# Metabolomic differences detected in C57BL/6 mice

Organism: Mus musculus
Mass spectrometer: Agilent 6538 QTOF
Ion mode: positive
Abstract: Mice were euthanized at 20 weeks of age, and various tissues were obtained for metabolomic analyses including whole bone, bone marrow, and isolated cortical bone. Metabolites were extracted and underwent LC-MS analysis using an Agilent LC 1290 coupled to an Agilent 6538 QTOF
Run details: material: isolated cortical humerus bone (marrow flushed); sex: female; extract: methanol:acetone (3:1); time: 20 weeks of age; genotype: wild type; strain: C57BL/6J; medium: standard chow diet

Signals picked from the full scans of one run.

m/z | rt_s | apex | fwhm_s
891.592 | 395 | 4.2e3 | 7
887.623 | 395 | 4.0e3 | 7
901.560 | 395 | 3.8e3 | 10
822.646 | 395 | 3.8e3 | 7
715.566 | 395 | 3.6e3 | 8
918.612 | 395 | 3.5e3 | 7
797.642 | 395 | 3.3e3 | 5
428.299 | 395 | 3.2e3 | 8
443.803 | 395 | 3.1e3 | 8
877.558 | 395 | 3.0e3 | 11
424.794 | 395 | 3.0e3 | 10
432.795 | 395 | 2.9e3 | 7
829.132 | 395 | 2.9e3 | 5
673.520 | 395 | 2.9e3 | 5
356.289 | 395 | 2.5e3 | 7
405.318 | 395 | 2.4e3 | 8
869.599 | 395 | 2.3e3 | 8
1020.575 | 395 | 2.1e3 | 5
868.635 | 395 | 2.0e3 | 5
978.584 | 395 | 2.0e3 | 5
930.583 | 395 | 1.9e3 | 5
481.253 | 395 | 1.8e3 | 7
355.279 | 395 | 1.8e3 | 5
1026.496 | 395 | 1.7e3 | 7
946.552 | 395 | 1.3e3 | 10
421.289 | 397 | 1.0e4 | 8
773.643 | 397 | 1.0e4 | 7
467.355 | 397 | 6.7e3 | 7
412.286 | 397 | 4.9e3 | 10
422.796 | 397 | 4.1e3 | 11
441.806 | 397 | 3.8e3 | 12
423.290 | 397 | 3.6e3 | 11
992.543 | 397 | 3.0e3 | 16
990.537 | 397 | 2.9e3 | 14
879.553 | 397 | 2.9e3 | 11
863.628 | 397 | 2.8e3 | 7
1018.562 | 397 | 2.4e3 | 11
1014.538 | 397 | 2.0e3 | 12
175.118 | 397 | 1.6e3 | 22
1029.499 | 397 | 1.3e3 | 11
745.608 | 398 | 9.9e3 | 11
757.612 | 398 | 7.9e3 | 7
676.411 | 398 | 5.6e3 | 8
408.278 | 398 | 5.3e3 | 5
698.395 | 398 | 3.8e3 | 8
429.300 | 398 | 3.5e3 | 10
428.796 | 398 | 3.0e3 | 8
1016.539 | 398 | 2.4e3 | 7
906.672 | 400 | 8.6e3 | 7
769.557 | 400 | 6.8e3 | 7
414.775 | 400 | 6.8e3 | 7
454.839 | 400 | 6.3e3 | 7
395.761 | 400 | 3.2e3 | 8
121.086 | 400 | 2.7e3 | 48
300.169 | 401 | 9.9e3 | 8
382.113 | 401 | 8.9e3 | 8
739.561 | 401 | 8.0e3 | 7
928.653 | 401 | 7.3e3 | 5
806.556 | 401 | 5.2e3 | 22
205.038 | 401 | 4.8e3 | 10
382.249 | 401 | 4.8e3 | 8
787.089 | 401 | 4.4e3 | 7
786.084 | 401 | 3.8e3 | 10
241.152 | 401 | 3.8e3 | 10
908.674 | 401 | 3.8e3 | 5
377.288 | 401 | 3.5e3 | 8
996.562 | 401 | 3.4e3 | 18
773.073 | 401 | 2.7e3 | 5
109.073 | 401 | 2.2e3 | 27
752.556 | 401 | 2.0e3 | 8
128.140 | 401 | 1.8e3 | 63
970.537 | 401 | 1.4e3 | 8
783.503 | 402 | 1.0e4 | 5
372.238 | 402 | 1.0e4 | 7
383.787 | 402 | 1.0e4 | 7
279.072 | 402 | 1.0e4 | 11
265.269 | 402 | 9.7e3 | 8
447.327 | 402 | 8.6e3 | 8
401.762 | 402 | 8.6e3 | 8
726.052 | 402 | 7.8e3 | 5
805.490 | 402 | 6.6e3 | 7
622.396 | 402 | 5.9e3 | 11
746.045 | 402 | 5.4e3 | 7
465.335 | 402 | 5.2e3 | 10
1068.700 | 402 | 5.1e3 | 5
378.748 | 402 | 4.8e3 | 11
369.245 | 402 | 4.4e3 | 5
256.261 | 402 | 4.0e3 | 8
797.456 | 402 | 4.0e3 | 7
994.566 | 402 | 3.9e3 | 16
1429.108 | 402 | 3.7e3 | 4
239.234 | 402 | 3.6e3 | 11
430.302 | 402 | 3.1e3 | 15
808.572 | 402 | 3.0e3 | 18
861.523 | 402 | 2.9e3 | 8
691.555 | 402 | 2.7e3 | 7
1068.501 | 402 | 2.2e3 | 15
644.382 | 402 | 2.2e3 | 7
841.465 | 402 | 2.1e3 | 5
620.385 | 402 | 2.0e3 | 5
